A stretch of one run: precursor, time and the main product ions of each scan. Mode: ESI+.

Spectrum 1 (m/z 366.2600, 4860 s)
strong (>30%): 349.326 348.276 309.148 308.233 306.121
medium (5-30%): 350.255 340.118 338.375 332.348 330.311 324.267 323.012 307.217 294.282 290.331 279.150 268.336 248.197 246.280 238.097 226.248 164.934 159.143 154.095 141.864 132.034
weak (<5%): 303.155 221.171

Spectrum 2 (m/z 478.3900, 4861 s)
strong (>30%): 419.852 322.914
medium (5-30%): 418.856 360.838 304.904
weak (<5%): 437.860 263.901

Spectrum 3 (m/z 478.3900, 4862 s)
strong (>30%): 461.346 460.376 420.026 419.160 418.237
medium (5-30%): 469.374 463.213 459.402 450.324 443.377 442.344 437.259 434.389 432.179 421.155 405.781 396.954 393.960 393.081 391.293 390.117 373.968 362.357 360.865 347.201 317.068 298.237 179.085

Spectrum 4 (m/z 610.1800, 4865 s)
strong (>30%): 355.069
medium (5-30%): 591.662 418.993 415.035 400.984 353.397 299.061 297.334 296.330 285.009 281.050 239.094 221.084 167.055 149.044
weak (<5%): 489.056 352.393 344.976 225.043

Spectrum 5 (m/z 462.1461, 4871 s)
strong (>30%): 445.151
medium (5-30%): 444.496 377.193
weak (<5%): 453.711 445.942 427.224 404.368 403.228 402.430 376.039 290.127 178.027

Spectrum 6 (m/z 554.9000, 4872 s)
strong (>30%): 537.777
medium (5-30%): 538.545 536.676 497.228 470.237
weak (<5%): 519.261 511.732 501.568 496.341 495.482 480.715 469.199 409.012 395.300 383.193 315.351 314.228 313.090 239.148

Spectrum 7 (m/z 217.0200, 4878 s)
strong (>30%): 199.080 176.026 157.122
medium (5-30%): 198.185 175.049 174.116 173.124 159.146 158.064 155.117
weak (<5%): 146.165 135.098 115.100

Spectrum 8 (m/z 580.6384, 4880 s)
strong (>30%): 563.718 562.745
medium (5-30%): 571.790 564.673 545.460 538.037 523.300 522.571 521.449 520.300 496.291 495.288 302.261 301.243

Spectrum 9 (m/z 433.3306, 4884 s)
strong (>30%): 98.984
medium (5-30%): 210.949 208.952 149.022
weak (<5%): 394.735 392.844 386.130 375.068 320.756 302.180 238.796 202.985 177.893 155.124 154.118 106.884 106.864

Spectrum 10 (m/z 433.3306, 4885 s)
strong (>30%): 416.363 415.468 322.993 320.982 289.119 275.152 141.154
medium (5-30%): 397.333 391.299 375.191 374.145 373.207 349.197 348.358 345.180 331.109 319.055 309.217 307.258 302.212 293.291 235.280 211.052 209.018 155.059 154.079 149.047 99.132

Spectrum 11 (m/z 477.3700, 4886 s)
strong (>30%): 460.311 459.428 417.310
medium (5-30%): 468.936 461.157 446.540 445.212 442.709 441.746 435.124 433.487 431.270 420.119 419.240 418.249 407.493 403.290 395.157 393.307 392.177 388.366 371.169 362.305 344.305 329.296 309.290 291.237 225.136

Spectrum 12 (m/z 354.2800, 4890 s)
strong (>30%): 337.217 175.040 118.068 103.038
medium (5-30%): 336.349
weak (<5%): 294.087

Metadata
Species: Homo sapiens
MS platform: LTQ Orbitrap Velos
Study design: Primary human airway epithelial cells were infected with icMERS-CoV or mock-infected and collected over a time course (0 to 48 h) for lipidomics. The design allows comparison of infected versus mock cells at matched time points.
Preparation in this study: MPLEx chloroform/methanol extraction; lipid (organic) phase analysed by LC-MS/MS on LTQ Orbitrap Velos, positive mode, HSS T3 column.
Extract: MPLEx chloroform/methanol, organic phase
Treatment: mock infection
Material: primary human airway epithelial cells
Time: 36 h
Method: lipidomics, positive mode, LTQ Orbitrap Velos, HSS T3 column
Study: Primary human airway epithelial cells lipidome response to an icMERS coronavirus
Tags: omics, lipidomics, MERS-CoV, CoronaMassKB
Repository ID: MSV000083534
